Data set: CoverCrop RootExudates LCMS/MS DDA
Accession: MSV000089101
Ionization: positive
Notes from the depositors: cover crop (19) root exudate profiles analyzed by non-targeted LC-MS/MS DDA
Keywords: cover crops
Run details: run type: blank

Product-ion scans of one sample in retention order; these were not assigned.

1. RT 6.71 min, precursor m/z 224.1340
strong (>30%): 99.081
medium (5-30%): 71.086 72.080 72.086 83.087 97.969 101.950 124.899 142.090 142.908 143.088 209.118
weak (<5%): 114.095 137.967

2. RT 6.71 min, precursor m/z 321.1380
strong (>30%): 265.021 281.057
medium (5-30%): 96.048 99.046 105.041 225.033 239.097 248.990 263.159 276.192 281.041 286.193 304.159 321.142

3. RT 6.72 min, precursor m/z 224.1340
strong (>30%): 99.081
medium (5-30%): 72.084 79.056 83.086 97.970 99.033 124.908 125.104 141.961 142.085 167.087 181.102 195.105 196.085

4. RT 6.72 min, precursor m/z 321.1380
strong (>30%): 265.019 281.058
medium (5-30%): 113.069 133.079 153.036 189.128 190.075 218.186 222.127 248.990 263.160 281.044 303.184 304.171

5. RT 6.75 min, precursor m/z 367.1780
strong (>30%): 367.175
medium (5-30%): 175.165 207.100 209.089 221.111 239.072 264.144 265.107 285.100 307.162 321.240 326.180 329.225 355.178

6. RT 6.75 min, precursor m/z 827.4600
strong (>30%): 827.460
weak (<5%): 153.018 197.995 403.024 616.870 649.071 662.664 677.360 710.081 744.891 751.435 783.086 784.365 792.166

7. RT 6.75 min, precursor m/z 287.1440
strong (>30%): 160.116 171.126 184.093 205.096 246.147 269.215 270.208 270.225
medium (5-30%): 186.132 213.111 213.171 225.127 269.161 269.225

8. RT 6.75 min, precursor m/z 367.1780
strong (>30%): 367.178
medium (5-30%): 133.102 197.123 222.838 250.187 279.117 285.198 298.183 307.197 321.167 326.079 334.904 339.214 350.266

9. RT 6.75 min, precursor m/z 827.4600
strong (>30%): 827.460
weak (<5%): 355.021 371.113 410.885 439.237 451.252 492.275 509.241 574.309 580.733 624.848 666.928 682.353 786.766

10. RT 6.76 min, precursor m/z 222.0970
strong (>30%): 96.975 99.935 107.052 119.090 135.120 148.038 149.025 179.077 190.067 191.090 195.114 206.098 207.111 208.108

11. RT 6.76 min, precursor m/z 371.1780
strong (>30%): 202.094 246.105 331.238
medium (5-30%): 123.115 124.054 167.069 182.892 226.218 257.083 272.234 290.110 297.182 325.218 327.204

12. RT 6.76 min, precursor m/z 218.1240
strong (>30%): 91.053
medium (5-30%): 91.061 92.062 107.067 107.084 107.095 118.923 121.102 131.086 131.098 136.074 159.113
weak (<5%): 120.084 169.054

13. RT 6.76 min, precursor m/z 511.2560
strong (>30%): 265.110
medium (5-30%): 149.016 149.028 207.078 229.058 267.091 287.092 323.147 375.738 395.231 453.182 482.253 482.754 490.254

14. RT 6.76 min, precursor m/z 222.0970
strong (>30%): 69.079 79.052 91.056 163.068 181.091 190.999 191.013 207.034 207.104
medium (5-30%): 79.057 161.097 166.078 193.097 208.111

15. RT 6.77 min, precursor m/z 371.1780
strong (>30%): 108.022 108.096 132.031 223.125 273.143 330.137 331.232 331.245
medium (5-30%): 213.125 224.086 242.113 325.214 330.193 354.257

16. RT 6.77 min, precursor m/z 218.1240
strong (>30%): 91.054 91.061 136.078
medium (5-30%): 57.071 79.053 83.086 92.057 92.063 119.087 145.100 158.102 171.086 203.083
weak (<5%): 190.075

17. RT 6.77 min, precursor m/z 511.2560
strong (>30%): 265.110
medium (5-30%): 149.021 149.031 207.067 238.038 249.006 282.118 287.088 391.091 411.120 482.259 502.781
weak (<5%): 266.118 425.094

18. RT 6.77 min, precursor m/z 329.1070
strong (>30%): 196.112 288.166 288.186 289.191
medium (5-30%): 172.869 201.894 205.043 209.100 241.118 265.120 269.124 269.998 279.029 282.236

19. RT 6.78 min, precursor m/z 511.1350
strong (>30%): 265.107
medium (5-30%): 149.025 207.063 207.075 247.062 266.110
weak (<5%): 266.122 287.091

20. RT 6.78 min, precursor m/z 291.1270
strong (>30%): 105.035
medium (5-30%): 173.059 173.069 185.099
weak (<5%): 77.042 135.045 161.111 174.063 208.090

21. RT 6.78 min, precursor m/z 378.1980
strong (>30%): 72.097 153.052 179.101 223.146 321.139 378.201
medium (5-30%): 95.091 99.042 215.111 233.978 278.170 306.206 332.190 334.213

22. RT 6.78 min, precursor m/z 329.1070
strong (>30%): 83.055 143.094 149.027 174.073 227.126 254.063 255.116 269.119 271.077 288.174 288.182 289.184 289.194 312.261

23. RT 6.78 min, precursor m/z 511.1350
strong (>30%): 265.108
medium (5-30%): 149.023 149.031 207.066 266.112 287.088
weak (<5%): 247.059

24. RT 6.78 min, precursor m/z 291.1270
strong (>30%): 105.034
medium (5-30%): 77.041 105.041 106.039 173.059 174.062 185.100 203.108
weak (<5%): 81.068 109.111 111.043 143.086 145.068 213.117

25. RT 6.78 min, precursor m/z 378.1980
strong (>30%): 123.088 179.112 199.111 237.072 239.133 272.108 287.262 316.230 317.195 321.211 322.105 337.141 337.165 346.911

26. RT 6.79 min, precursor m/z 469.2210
strong (>30%): 87.048 115.029 117.095 152.111 204.975 207.074 211.088 222.093 266.085 323.146 323.169 340.226 360.247 404.128

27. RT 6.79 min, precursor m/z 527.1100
strong (>30%): 89.061 265.106 266.108 316.133 357.688 380.254 389.163 401.143 406.174 433.249 467.228 484.246 510.372 518.777

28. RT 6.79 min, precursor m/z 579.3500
strong (>30%): 64.977 147.084 311.855 335.139 395.696 404.695 406.118 407.157 450.790 465.672 469.255 474.978 546.268 562.101

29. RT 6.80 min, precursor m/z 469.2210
strong (>30%): 127.082 149.024 155.010 211.100 225.111 267.134 276.273 278.969 281.136 303.006 316.179 343.216 416.260 423.239

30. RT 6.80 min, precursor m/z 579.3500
strong (>30%): 195.075 275.206 302.075 333.141 341.148 369.086 429.191 450.282 474.163 505.238 534.304 570.243 570.312 571.270

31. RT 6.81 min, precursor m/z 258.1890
strong (>30%): 133.112 160.116 161.124 172.114 214.161 226.123 240.144 241.100 258.192
medium (5-30%): 169.092 169.104 196.113 199.110 253.936

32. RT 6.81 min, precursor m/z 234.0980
strong (>30%): 115.055 142.068
medium (5-30%): 107.023 113.055 120.080 140.047 142.078 148.123 175.057 178.129 192.085 206.106 219.100 232.109

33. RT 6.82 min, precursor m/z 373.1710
strong (>30%): 81.074 135.055 163.107 191.147 207.024 215.133 229.010 273.836 289.200 292.093 333.113 335.189 343.082 361.109

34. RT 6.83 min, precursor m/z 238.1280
strong (>30%): 91.059 105.077 147.055 165.066 178.080 181.099 208.120 209.124 209.135 222.133 223.135 224.139 238.130
medium (5-30%): 181.087

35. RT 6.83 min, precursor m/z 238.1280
strong (>30%): 181.098 195.104 208.108 208.118 222.131 223.133 223.144
medium (5-30%): 84.027 109.104 144.085 159.115 169.107 195.082 224.080

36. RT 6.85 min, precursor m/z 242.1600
strong (>30%): 185.121
medium (5-30%): 182.096 182.103 184.111 186.126 198.129 198.137 209.120 212.145 224.141 224.151
weak (<5%): 157.089 194.101 242.158

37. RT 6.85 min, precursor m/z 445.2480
strong (>30%): 99.048 161.078 286.187 339.168 342.181 363.052 382.064 393.209
medium (5-30%): 182.095 203.132 218.111 349.190 353.280 405.165

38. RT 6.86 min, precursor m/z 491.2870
strong (>30%): 142.086 214.154 292.984 350.090 356.170 372.306 374.186 386.241 409.167 425.122 437.229 445.368 450.201 474.380

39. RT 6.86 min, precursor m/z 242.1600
strong (>30%): 170.102 185.118 185.126 224.146
medium (5-30%): 81.074 155.086 186.129 195.109 199.135 208.107 209.121 212.148 225.144 226.147

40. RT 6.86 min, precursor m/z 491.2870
strong (>30%): 147.122 184.121 191.113 250.160 259.068 329.181 389.054
medium (5-30%): 183.077 187.151 233.212 275.162 302.126 363.257 380.047

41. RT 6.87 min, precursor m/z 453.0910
strong (>30%): 149.022 207.062 207.071 229.046 265.113
medium (5-30%): 147.114 149.032 171.012 208.072 265.101 266.113 371.128 412.153 412.224

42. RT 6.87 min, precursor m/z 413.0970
strong (>30%): 149.024 189.054 297.040
medium (5-30%): 207.065 298.044 355.082 355.096
weak (<5%): 208.073 373.201

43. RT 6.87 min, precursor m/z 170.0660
strong (>30%): 92.052 93.061 128.064
medium (5-30%): 67.060 92.047 93.054 115.056 128.047 142.072 151.057 152.069 153.068 155.074 155.087

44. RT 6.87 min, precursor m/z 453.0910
strong (>30%): 149.022 207.067 229.049 265.113
medium (5-30%): 149.032 171.007 189.059 208.074 229.061
weak (<5%): 127.013 208.065 266.099 266.112 395.089

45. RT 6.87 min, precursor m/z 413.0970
strong (>30%): 149.024 189.056 297.040
medium (5-30%): 207.067 298.045 355.082 356.085
weak (<5%): 150.029 190.057

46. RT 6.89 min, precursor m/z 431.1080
strong (>30%): 149.024 207.066
medium (5-30%): 189.057 208.073 265.109 297.042 355.085
weak (<5%): 208.066

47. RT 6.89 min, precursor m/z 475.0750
strong (>30%): 229.048 265.112 417.057
medium (5-30%): 100.119 149.037 163.083 190.069 212.179 251.028 251.043 269.037 270.047 293.223 418.051

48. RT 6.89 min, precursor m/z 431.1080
strong (>30%): 149.024 207.066
medium (5-30%): 189.058 265.108 297.042 355.081
weak (<5%): 208.068

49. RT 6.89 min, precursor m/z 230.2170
strong (>30%): 148.091 212.242
medium (5-30%): 72.083 91.051 93.072 107.092 132.085 133.090 148.084 149.073 151.052 187.133 212.234 214.064

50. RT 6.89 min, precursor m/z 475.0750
strong (>30%): 229.050 417.057
medium (5-30%): 171.007 185.067 207.073 265.115 269.037 269.054 317.127 354.295 359.011 373.062 384.341 458.396

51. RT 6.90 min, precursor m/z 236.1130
strong (>30%): 221.119 221.128
medium (5-30%): 220.115 222.127
weak (<5%): 207.102 208.118

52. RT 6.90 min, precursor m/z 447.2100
strong (>30%): 207.065 355.084 407.243
medium (5-30%): 149.022 149.031 156.087 177.114 207.081 239.137 265.106 365.106 388.200 413.116 425.225

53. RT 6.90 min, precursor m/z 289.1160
strong (>30%): 171.077 171.089
medium (5-30%): 88.080 109.111 129.074 136.989 143.089 155.087 169.101 172.090 183.118 211.111 229.124 249.135

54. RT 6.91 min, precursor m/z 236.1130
strong (>30%): 221.120
medium (5-30%): 208.113 222.124
weak (<5%): 220.109

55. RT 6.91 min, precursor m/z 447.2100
strong (>30%): 149.028 207.066 252.898 355.080 413.126
medium (5-30%): 149.020 189.056 206.102 237.097 247.110 260.066 293.130 294.282 383.273

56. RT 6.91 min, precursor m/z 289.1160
strong (>30%): 171.079 171.089
medium (5-30%): 117.002 121.075 124.087 143.089 154.072 161.062 169.104 183.122 188.094 211.119 249.130 253.120

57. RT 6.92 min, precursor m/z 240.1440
strong (>30%): 184.110 184.120 196.114 197.122 210.126 224.145 225.118 225.144 225.154
medium (5-30%): 67.055 128.090 157.100 194.101 200.060

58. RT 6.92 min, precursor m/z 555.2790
strong (>30%): 253.079 279.862 303.187 320.185 342.227 351.024 392.283 411.041 429.759 469.085 484.036 515.285
medium (5-30%): 314.162 402.026

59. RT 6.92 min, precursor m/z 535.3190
strong (>30%): 171.106 176.087 223.097 238.973 239.104 387.170 425.038 428.327 433.019 441.228 468.714 494.221 514.818 518.232

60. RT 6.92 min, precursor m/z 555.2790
strong (>30%): 167.090 340.162 409.183 411.043 469.083
medium (5-30%): 353.008 414.899 426.193 446.225 465.692 469.064 475.056 494.320 528.892

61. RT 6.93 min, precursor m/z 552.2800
strong (>30%): 123.075 153.054 256.128 278.119 391.156 413.046 470.083 523.785 543.286 543.773 544.266
medium (5-30%): 466.811 512.790 534.364

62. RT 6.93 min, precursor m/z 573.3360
strong (>30%): 121.105 133.087 140.069 191.106 304.219 324.095 371.185 384.280 452.787 453.050 466.391 472.080 527.281 565.292

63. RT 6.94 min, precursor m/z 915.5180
strong (>30%): 915.512
weak (<5%): 530.984 587.069 591.487 609.808 719.622 776.409 780.400 809.999 817.290 856.843 859.077 859.899 905.936

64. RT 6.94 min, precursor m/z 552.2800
strong (>30%): 163.064 283.135 337.136 382.951 402.967 412.047 416.873 431.049 466.067 470.088 523.266 523.287 543.289 543.308

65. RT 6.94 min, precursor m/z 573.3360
strong (>30%): 113.064 232.118 233.159 262.158 371.206 396.255 456.205 461.236 491.038 515.222 529.272 533.305 566.483 569.320

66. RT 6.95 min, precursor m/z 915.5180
strong (>30%): 915.515
medium (5-30%): 875.105
weak (<5%): 70.067 416.659 432.105 481.056 536.244 628.950 632.251 711.265 713.229 833.938 880.754 881.506

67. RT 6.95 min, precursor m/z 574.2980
strong (>30%): 109.068 151.072 239.132 251.147 274.167 281.998 289.154 291.212 340.085 454.697 465.396 536.305 546.773 565.372

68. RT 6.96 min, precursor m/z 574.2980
strong (>30%): 574.297
medium (5-30%): 103.080 118.099 121.107 163.118 167.109 299.091 331.152 408.785 437.224 533.206 545.291 545.310 565.820

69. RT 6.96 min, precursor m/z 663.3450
strong (>30%): 93.037 115.076 179.147 249.152 287.238 322.270 342.136 362.169 372.040 378.707 540.108 552.597 615.681 646.219

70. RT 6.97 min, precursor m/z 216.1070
strong (>30%): 116.050 134.057 134.065
medium (5-30%): 105.076 116.044 117.050 130.055 133.930 135.063 159.114 164.077 169.109 176.054 189.069

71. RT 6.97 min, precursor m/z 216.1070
strong (>30%): 134.060
medium (5-30%): 77.045 92.902 116.045 116.053 117.058 135.064
weak (<5%): 91.062 107.037 133.928 199.122

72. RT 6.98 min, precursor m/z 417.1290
strong (>30%): 139.006 140.074 183.099 211.021 211.132 240.177 297.114 301.993 302.900 313.202 334.845 335.092 337.142 357.125

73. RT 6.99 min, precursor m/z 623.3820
strong (>30%): 189.122 357.181 358.949 422.039 505.591 516.622 525.284 534.366 558.236 578.265 592.272 594.306 606.187
medium (5-30%): 206.151

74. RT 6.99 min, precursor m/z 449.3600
strong (>30%): 225.196 225.209
medium (5-30%): 100.115 212.102 226.201
weak (<5%): 126.056 167.063 197.139 261.190 305.227 314.357 356.142 357.791 368.117

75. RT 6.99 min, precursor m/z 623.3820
strong (>30%): 227.181 288.925 311.013 319.150 375.189 405.101 409.029 438.006 501.976 539.299 553.233 579.277 582.173 606.459

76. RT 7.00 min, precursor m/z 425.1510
strong (>30%): 109.074 112.114 133.112 138.101 143.036 149.980 181.046 213.018 244.116 264.052 276.829 351.123 384.213 395.194

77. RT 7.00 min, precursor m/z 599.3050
strong (>30%): 245.145 286.105 338.216 339.122 351.124 375.272 398.252 398.735 512.923 559.197 570.313 579.641 579.952 590.323

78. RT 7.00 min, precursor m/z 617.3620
strong (>30%): 116.073 209.171 215.155 286.133 389.028 411.168 449.104 472.243 496.238 498.997 567.826 571.313 577.268 601.273

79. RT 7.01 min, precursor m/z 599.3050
strong (>30%): 113.067 172.152 283.209 333.093 378.146 448.221 455.042 485.288 543.646 552.815 591.326
medium (5-30%): 166.092 387.167 592.807

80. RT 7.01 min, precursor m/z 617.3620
strong (>30%): 103.081 161.128 202.156 246.177 267.204 283.133 329.158 338.124 372.182 385.123 455.199 460.146 583.313 589.826

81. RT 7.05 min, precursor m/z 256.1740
strong (>30%): 238.160
medium (5-30%): 183.123 185.116 185.131 199.134 208.106 208.117 212.146 222.129 223.134 227.169 239.161
weak (<5%): 158.156 209.114

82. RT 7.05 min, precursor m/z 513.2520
strong (>30%): 112.115 140.066 188.112 224.943 312.145 331.103 339.122 349.190 393.207 420.268 449.331 450.019 451.341 495.980

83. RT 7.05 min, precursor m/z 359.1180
strong (>30%): 93.076 157.102 161.137 163.082 257.168 278.168 287.198 314.234 315.162 318.169 319.114 319.159 332.044 341.197

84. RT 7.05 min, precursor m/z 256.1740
strong (>30%): 238.159
medium (5-30%): 185.122 199.133 208.112 210.131 213.154 222.130 223.138 239.159
weak (<5%): 171.101 184.108 198.128 212.145 214.158

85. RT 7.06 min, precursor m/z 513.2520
strong (>30%): 107.039 160.086 177.094 290.062 345.006 365.249 371.008 372.144 375.684 383.971 420.136 429.200 440.199 456.195

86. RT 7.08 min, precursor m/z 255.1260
strong (>30%): 238.159
medium (5-30%): 71.053 185.122 208.117 212.144 222.126 223.132 225.147
weak (<5%): 108.084 133.100 199.145 209.122 213.149 240.159

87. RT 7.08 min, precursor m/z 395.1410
strong (>30%): 158.130 215.110 219.124 224.966 239.128 253.014 263.127 265.101 308.160 310.991 328.224 354.223 366.319 378.279

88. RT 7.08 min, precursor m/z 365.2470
strong (>30%): 126.052 240.232 262.217 307.265 307.277
medium (5-30%): 149.021 235.138 251.125 266.198 277.162 281.090 302.079 308.280 329.231

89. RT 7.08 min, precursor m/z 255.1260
strong (>30%): 238.158
medium (5-30%): 95.052 113.029 166.081 182.096 185.129 199.134 199.144 208.113 208.122 209.133 213.154 223.135 239.173

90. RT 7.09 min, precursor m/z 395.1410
strong (>30%): 119.087 159.049 161.057 164.045 197.168 253.194 261.112 264.131 285.137 296.200 309.043 355.197 365.261 377.028

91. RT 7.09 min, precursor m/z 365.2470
strong (>30%): 240.228 262.216 307.274
medium (5-30%): 117.071 126.052 126.062 149.059 237.117 240.242 258.191 263.129 305.144 308.280 325.116
